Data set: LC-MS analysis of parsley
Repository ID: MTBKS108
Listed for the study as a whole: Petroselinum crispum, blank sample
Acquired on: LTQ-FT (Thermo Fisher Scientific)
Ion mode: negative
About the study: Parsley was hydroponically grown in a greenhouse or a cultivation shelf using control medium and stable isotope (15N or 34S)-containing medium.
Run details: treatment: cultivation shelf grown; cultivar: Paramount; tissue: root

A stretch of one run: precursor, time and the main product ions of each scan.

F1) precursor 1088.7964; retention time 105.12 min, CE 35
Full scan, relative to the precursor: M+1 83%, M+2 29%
(712.4780) 7, (713.5904) 3, (715.7396) 9,
(758.2831) 25, (759.5151) 22, (777.2617) 4,
(787.7711) 11, (971.1362) 6, (998.7954) 5,
(999.5565) 7, (1043.3545) 100, (1044.1602) 22,
(1057.3538) 8, (1066.3749) 3, (1074.3650) 4

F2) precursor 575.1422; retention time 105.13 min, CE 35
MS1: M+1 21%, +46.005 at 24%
(501.1570) 20, (519.2045) 5, (531.0832) 100

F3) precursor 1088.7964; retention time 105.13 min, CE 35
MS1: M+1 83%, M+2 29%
(713.4554) 7, (714.8206) 15, (758.3760) 31,
(759.5953) 53, (909.2231) 11, (942.9381) 8,
(943.8169) 38, (980.4050) 27, (1001.2472) 10,
(1002.3684) 16, (1035.0958) 9, (1042.8774) 10,
(1043.7456) 52, (1044.7382) 100

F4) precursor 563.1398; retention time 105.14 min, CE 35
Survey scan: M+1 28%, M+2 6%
(269.0727) 100, (270.1177) 79, (312.1097) 4,
(431.1868) 13, (432.1932) 20, (443.3315) 3,
(444.3818) 3

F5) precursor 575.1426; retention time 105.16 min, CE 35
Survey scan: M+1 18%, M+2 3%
(501.3007) 17, (519.1613) 4, (531.1628) 100

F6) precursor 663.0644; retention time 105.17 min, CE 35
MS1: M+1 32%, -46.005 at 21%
(617.1620) 100

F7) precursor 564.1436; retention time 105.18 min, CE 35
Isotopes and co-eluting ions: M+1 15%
(269.0883) 100, (270.0803) 52, (311.2463) 4,
(431.1884) 19, (432.2645) 13, (443.2352) 4

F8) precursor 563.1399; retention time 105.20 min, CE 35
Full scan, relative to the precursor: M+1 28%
(269.0723) 100, (431.2234) 19, (443.1907) 4

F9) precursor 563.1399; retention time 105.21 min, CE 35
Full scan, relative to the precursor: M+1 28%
(269.0940) 100, (270.0793) 44, (311.1339) 4,
(431.2775) 16, (432.2520) 11, (444.2706) 3

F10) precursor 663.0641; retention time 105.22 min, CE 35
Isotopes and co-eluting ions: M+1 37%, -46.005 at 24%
(617.1419) 100, (618.6306) 3, (639.7175) 4

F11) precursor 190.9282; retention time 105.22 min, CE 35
(146.8190) 100

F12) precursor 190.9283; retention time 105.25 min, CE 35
(146.8480) 100

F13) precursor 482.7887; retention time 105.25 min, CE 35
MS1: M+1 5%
(190.9395) 4, (336.2845) 8, (336.9253) 100,
(394.2603) 5, (409.0026) 8, (437.9980) 6,
(438.8789) 22, (439.8306) 3, (445.3557) 3,
(447.0479) 4, (459.1942) 7, (460.2642) 4,
(464.8238) 4, (473.5494) 6

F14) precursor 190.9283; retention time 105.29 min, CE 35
(146.9242) 100

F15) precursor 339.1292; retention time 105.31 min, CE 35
(160.8261) 4, (182.8911) 4, (190.7820) 6,
(192.8496) 7, (207.1272) 100, (248.8056) 5,
(264.9991) 4, (292.7127) 4, (294.8122) 40,
(320.9241) 6, (330.6599) 5

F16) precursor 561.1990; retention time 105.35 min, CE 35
(269.0714) 19, (318.9399) 5, (351.9087) 8,
(393.1341) 19, (455.8425) 6, (464.8447) 5,
(470.9229) 11, (472.0945) 15, (473.3038) 14,
(475.6586) 12, (486.8098) 23, (488.8325) 11,
(489.8505) 19, (490.6718) 8, (498.9305) 10,
(499.9400) 12, (510.8611) 17, (512.9948) 8,
(514.9623) 20, (515.8519) 7, (516.7772) 100,
(517.8556) 27, (518.9585) 11, (520.7975) 24,
(524.4662) 7, (527.3651) 20, (530.9220) 25,
(532.3832) 11, (533.1583) 35, (533.8531) 7,
(534.6995) 7, (536.8145) 16, (538.9585) 17,
(542.8784) 34, (546.6156) 6, (552.4182) 7

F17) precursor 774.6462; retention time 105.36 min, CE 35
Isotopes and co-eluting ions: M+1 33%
(482.6831) 27, (611.7892) 8, (628.5349) 100,
(639.3234) 4, (640.5587) 6, (645.9803) 3,
(668.8464) 4, (682.7786) 3, (684.6254) 17,
(690.1103) 4, (695.6490) 10, (700.4948) 34,
(701.5391) 3, (709.5792) 7, (714.4292) 6,
(715.3383) 7, (721.0583) 5, (728.5219) 21,
(729.3612) 16, (730.6856) 4, (732.7708) 6,
(737.0943) 8, (738.4312) 12, (744.2994) 9,
(746.9836) 5, (751.5798) 7, (752.9820) 5,
(755.8909) 4, (763.0831) 9

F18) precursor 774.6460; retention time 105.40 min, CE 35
(482.8979) 20, (628.2139) 58, (628.8884) 100,
(633.8731) 17, (640.5811) 5, (661.7746) 8,
(667.7513) 4, (670.8374) 4, (673.0089) 3,
(682.0956) 5, (684.7377) 31, (690.6439) 6,
(692.8475) 6, (700.4766) 8, (701.5551) 4,
(702.3189) 17, (704.4811) 25, (705.9886) 22,
(708.1429) 4, (709.1701) 14, (710.4171) 4,
(714.6554) 16, (721.5807) 16, (727.9141) 7,
(728.8184) 14, (729.8818) 24, (731.1214) 14,
(736.3487) 4, (737.5558) 5, (739.7051) 5,
(743.1581) 13, (744.0665) 6, (749.5776) 4,
(751.3077) 13, (752.2211) 37, (756.4380) 28

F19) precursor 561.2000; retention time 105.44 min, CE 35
(185.9804) 9, (372.8749) 6, (415.0075) 8,
(426.8477) 9, (452.7560) 9, (462.0802) 6,
(470.8189) 32, (473.3677) 18, (475.8387) 8,
(477.0847) 9, (485.0312) 7, (486.6732) 21,
(489.8942) 10, (493.5881) 22, (498.6718) 28,
(499.9111) 20, (504.5031) 15, (505.5025) 17,
(506.9929) 8, (514.9428) 100, (515.8632) 27,
(516.8908) 98, (517.7119) 50, (519.8161) 9,
(531.9242) 17, (532.9432) 11, (533.7226) 12,
(534.5948) 7, (535.5860) 16, (538.2068) 14,
(538.8315) 7, (539.7040) 12, (541.1581) 33,
(542.6454) 47, (543.6704) 15, (551.4927) 7

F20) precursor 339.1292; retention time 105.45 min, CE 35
(160.9689) 9, (182.9617) 5, (190.9148) 8,
(192.8636) 23, (207.1023) 100, (248.9789) 8,
(264.7770) 3, (290.7820) 4, (293.0639) 4,
(294.8266) 53, (308.6902) 3, (311.6596) 3,
(320.8702) 12, (321.7676) 7

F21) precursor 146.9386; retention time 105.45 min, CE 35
(102.9277) 100

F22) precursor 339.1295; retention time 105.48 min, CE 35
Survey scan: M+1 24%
(160.9859) 6, (190.8499) 14, (191.9068) 4,
(192.7701) 6, (199.0835) 4, (207.1617) 100,
(248.9786) 5, (250.7305) 4, (264.9745) 6,
(267.7769) 3, (280.8749) 3, (292.7453) 5,
(294.9594) 59, (307.8583) 6, (311.1420) 6,
(321.0684) 6, (321.8401) 6

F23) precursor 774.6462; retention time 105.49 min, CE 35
(263.0783) 10, (337.0387) 26, (480.6843) 11,
(482.6809) 30, (492.4828) 4, (554.4537) 5,
(572.3899) 9, (620.0206) 4, (627.4672) 36,
(628.6026) 100, (642.7249) 6, (670.7924) 5,
(681.9846) 8, (684.5979) 81, (685.5154) 12,
(700.7418) 23, (703.5439) 13, (704.5245) 30,
(707.4556) 8, (712.7399) 3, (719.6906) 4,
(720.4936) 10, (724.2419) 41, (728.0587) 55,
(728.9620) 4, (729.5857) 5, (730.5935) 4,
(731.4370) 16, (733.5793) 4, (744.7706) 7,
(746.6403) 33, (747.4203) 7, (751.7136) 18,
(752.9674) 10, (754.9495) 10, (756.7601) 18

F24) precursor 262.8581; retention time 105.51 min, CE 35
(218.8686) 100, (244.7614) 6

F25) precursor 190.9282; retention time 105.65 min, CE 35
(146.8538) 100

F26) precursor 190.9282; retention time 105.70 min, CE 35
(146.8360) 100

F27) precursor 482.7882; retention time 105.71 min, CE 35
(190.9429) 5, (292.9525) 5, (336.8991) 100,
(376.8059) 3, (393.1407) 6, (394.1526) 3,
(408.8636) 7, (438.2679) 6, (439.0648) 9,
(439.7376) 8, (452.3304) 5, (460.3350) 4,
(464.8583) 9, (473.2999) 4

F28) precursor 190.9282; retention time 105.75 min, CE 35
(146.8089) 100

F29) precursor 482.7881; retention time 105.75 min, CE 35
(336.8833) 100, (395.1544) 3, (408.7630) 5,
(410.3084) 3, (424.8263) 4, (437.9872) 5,
(439.0888) 4, (446.5065) 4, (460.6688) 3,
(463.2662) 9, (465.0166) 6, (473.7018) 3,
(474.3510) 3

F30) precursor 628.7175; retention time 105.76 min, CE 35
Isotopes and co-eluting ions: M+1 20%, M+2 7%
(330.2202) 7, (336.9756) 78, (438.8520) 16,
(480.8724) 14, (483.2698) 12, (495.6017) 11,
(500.0103) 5, (508.2060) 10, (510.6614) 37,
(524.3305) 27, (538.6049) 21, (540.1596) 35,
(540.9632) 37, (542.9662) 5, (545.8165) 15,
(556.4947) 16, (571.2997) 9, (572.4538) 6,
(577.1669) 22, (578.0591) 20, (581.9109) 60,
(583.0461) 23, (584.4940) 100, (585.7659) 36,
(598.7438) 9, (600.7909) 21, (601.7028) 14,
(605.4335) 81, (606.3638) 39, (610.7581) 4,
(613.8152) 12, (616.3560) 31, (619.1987) 23
